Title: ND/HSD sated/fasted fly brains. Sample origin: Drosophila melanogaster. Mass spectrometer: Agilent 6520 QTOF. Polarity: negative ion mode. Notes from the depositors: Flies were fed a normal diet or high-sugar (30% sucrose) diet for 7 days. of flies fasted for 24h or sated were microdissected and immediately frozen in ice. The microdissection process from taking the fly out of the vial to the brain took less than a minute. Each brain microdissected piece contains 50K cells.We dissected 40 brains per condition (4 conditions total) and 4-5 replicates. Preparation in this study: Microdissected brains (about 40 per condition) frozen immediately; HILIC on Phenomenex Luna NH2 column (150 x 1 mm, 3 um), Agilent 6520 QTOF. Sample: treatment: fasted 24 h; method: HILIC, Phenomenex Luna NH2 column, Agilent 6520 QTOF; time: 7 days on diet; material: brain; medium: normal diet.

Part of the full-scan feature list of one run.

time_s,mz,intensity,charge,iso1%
720,96.922,1.2e3,-,-
720,284.775,1.2e3,-,-
720,460.646,1.2e3,-,-
720,566.582,1.1e3,-,-
720,600.207,7.6e2,-,-
720,854.382,7.4e2,-,-
720,636.519,7.4e2,-,-
720,171.136,6.6e2,-,-
720,436.888,6.6e2,-,-
721,260.918,1.8e3,-,-
721,616.553,1.6e3,-,-
721,518.605,1.6e3,-,-
721,212.838,1.5e3,-,-
721,578.560,1.5e3,-,-
721,574.567,1.4e3,-,-
721,556.595,1.3e3,-,-
721,790.425,1.3e3,-,-
721,458.650,1.2e3,-,-
721,210.932,8.7e2,-,-
722,154.880,1.6e3,-,-
722,313.908,1.3e3,-,-
722,680.499,1.2e3,-,-
722,311.912,1.0e3,-,-
722,808.398,9.3e2,-,-
722,738.461,8.6e2,-,-
722,580.558,8.4e2,-,-
722,800.415,7.9e2,-,-
722,379.908,7.5e2,-,-
722,522.597,7.3e2,-,-
722,694.479,6.4e2,-,-
723,1028.256,6.5e2,-,-
724,250.834,1.9e3,-,-
724,186.044,1.5e3,-,-
724,252.833,1.1e3,-,-
724,426.709,9.8e2,-,-
724,697.462,9.3e2,2,75
724,484.664,9.3e2,-,-
725,316.804,2.0e3,-,-
725,314.810,1.8e3,-,-
725,248.835,1.6e3,-,-
725,710.475,1.6e3,-,-
725,490.680,1.5e3,-,-
725,550.636,1.5e3,-,-
725,221.011,1.2e3,-,-
725,608.597,1.0e3,-,-
725,260.842,9.6e2,-,-
725,488.682,8.7e2,-,-
726,492.679,1.4e3,-,-
726,374.764,1.4e3,-,-
726,538.685,1.3e3,-,-
726,422.770,1.2e3,-,-
726,193.008,1.1e3,-,-
726,520.726,1.1e3,-,-
726,376.761,1.0e3,-,-
726,414.759,1.0e3,-,-
726,260.847,9.4e2,-,-
726,372.773,9.3e2,-,-
726,474.716,8.8e2,-,-
726,416.758,8.0e2,-,-
726,256.929,7.1e2,-,-
727,198.891,2.0e3,-,-
727,200.889,1.6e3,-,-
727,280.896,1.6e3,-,-
727,282.893,1.3e3,-,-
727,478.734,1.2e3,-,-
727,296.924,1.1e3,-,-
727,283.263,1.1e3,-,-
727,364.810,1.1e3,-,-
727,364.892,1.1e3,-,-
727,462.766,9.8e2,-,-
727,298.841,9.2e2,-,-
727,1010.026,9.2e2,-,-
727,540.234,7.5e2,-,-
728,304.856,1.9e3,-,-
728,238.885,1.6e3,-,-
728,362.816,1.4e3,-,-
728,420.778,1.2e3,-,-
728,89.024,1.2e3,-,-
728,240.883,9.8e2,-,-
728,171.139,8.0e2,-,-
729,148.982,1.1e3,-,-
729,444.981,1.0e3,-,-
729,402.809,1.0e3,-,-
729,143.021,9.2e2,-,-
729,296.848,8.8e2,-,-
729,227.202,8.0e2,-,-
729,298.919,7.9e2,-,-
729,711.480,7.5e2,-,-
730,362.897,1.6e3,-,-
730,306.853,1.1e3,-,-
730,404.806,1.0e3,-,-
730,468.857,9.8e2,-,-
730,724.482,7.7e2,2,62
731,470.776,9.0e2,-,-
731,346.927,7.8e2,-,-
731,404.810,7.6e2,-,-
731,526.981,6.5e2,-,-
732,1034.992,1.2e3,-,-
732,509.014,1.1e3,-,-
732,344.852,1.1e3,-,-
732,508.936,1.0e3,-,-
732,402.895,9.5e2,-,-
732,335.031,7.6e2,-,-
733,338.933,1.1e3,-,-
733,320.893,1.1e3,-,-
733,392.854,1.0e3,-,-
733,550.945,9.2e2,-,-
733,368.889,8.1e2,-,-
733,422.990,7.2e2,-,-
733,452.812,7.2e2,-,-
734,262.934,2.0e3,-,-
734,468.942,1.8e3,-,-
734,402.979,1.6e3,-,-
734,444.902,1.2e3,-,-
734,468.780,1.1e3,-,-
734,346.852,7.4e2,-,-
734,508.780,6.8e2,-,-
734,380.922,6.6e2,-,-
734,510.774,6.4e2,-,-
735,328.899,1.7e3,-,-
735,306.936,1.6e3,-,-
735,444.977,1.1e3,-,-
735,404.969,8.0e2,-,-
735,484.906,7.6e2,-,-
735,396.968,7.3e2,-,-
735,514.797,7.1e2,-,-
735,526.743,6.8e2,-,-
735,322.889,6.7e2,-,-
736,127.001,1.2e3,-,-
736,238.890,1.1e3,-,-
736,256.921,1.0e3,-,-
736,428.926,7.3e2,-,-
736,404.884,7.3e2,-,-
737,329.986,9.4e2,-,-
737,330.994,6.4e2,-,-
738,469.024,1.9e3,-,-
738,388.941,1.1e3,-,-
738,346.931,9.1e2,-,-
738,364.973,8.3e2,-,-
738,551.027,8.1e2,-,-
738,330.900,6.7e2,-,-
739,574.991,1.2e3,-,-
740,426.942,1.5e3,-,-
740,492.902,1.3e3,-,-
740,248.896,1.0e3,-,-
740,402.818,9.9e2,-,-
740,516.788,9.4e2,-,-
740,540.811,7.5e2,-,-
741,410.822,1.3e3,-,-
741,344.855,1.1e3,-,-
741,434.858,9.0e2,-,-
741,492.821,7.5e2,-,-
741,247.983,7.0e2,-,-
741,408.829,6.5e2,-,-
742,262.931,2.0e3,-,-
742,224.933,1.0e3,-,-
742,508.945,1.0e3,-,-
743,286.897,1.9e3,-,-
743,164.976,1.3e3,-,-
743,412.818,1.1e3,-,-
743,338.928,1.0e3,-,-
743,450.894,9.6e2,-,-
743,384.948,7.4e2,-,-
743,570.804,6.9e2,-,-
743,470.935,6.4e2,-,-
744,410.900,1.7e3,-,-
744,176.928,9.0e2,-,-
744,288.896,8.7e2,-,-
744,388.026,7.6e2,-,-
745,137.035,1.5e3,-,-
745,276.943,1.4e3,-,-
745,392.855,1.3e3,-,-
745,99.006,1.2e3,-,-
746,386.853,9.9e2,-,-
746,256.928,8.6e2,-,-
746,458.904,7.1e2,-,-
747,532.977,1.3e3,-,-
747,516.949,1.3e3,-,-
747,230.920,1.0e3,-,-
747,458.826,1.0e3,-,-
747,556.790,1.0e3,-,-
747,376.905,8.7e2,-,-
747,474.938,8.1e2,-,-
747,444.899,7.5e2,-,-
747,422.988,7.1e2,-,-
747,540.818,7.0e2,-,-
747,604.783,7.0e2,-,-
747,522.803,6.6e2,-,-
748,344.937,2.0e3,-,-
748,340.989,1.4e3,-,-
748,498.823,8.2e2,-,-
748,578.769,8.2e2,-,-
748,254.900,6.8e2,-,-
748,622.756,6.7e2,-,-
748,436.868,6.6e2,-,-
748,115.076,6.5e2,-,-
749,392.935,1.3e3,-,-
749,183.004,8.8e2,-,-
749,466.951,8.7e2,-,-
749,512.824,7.3e2,-,-
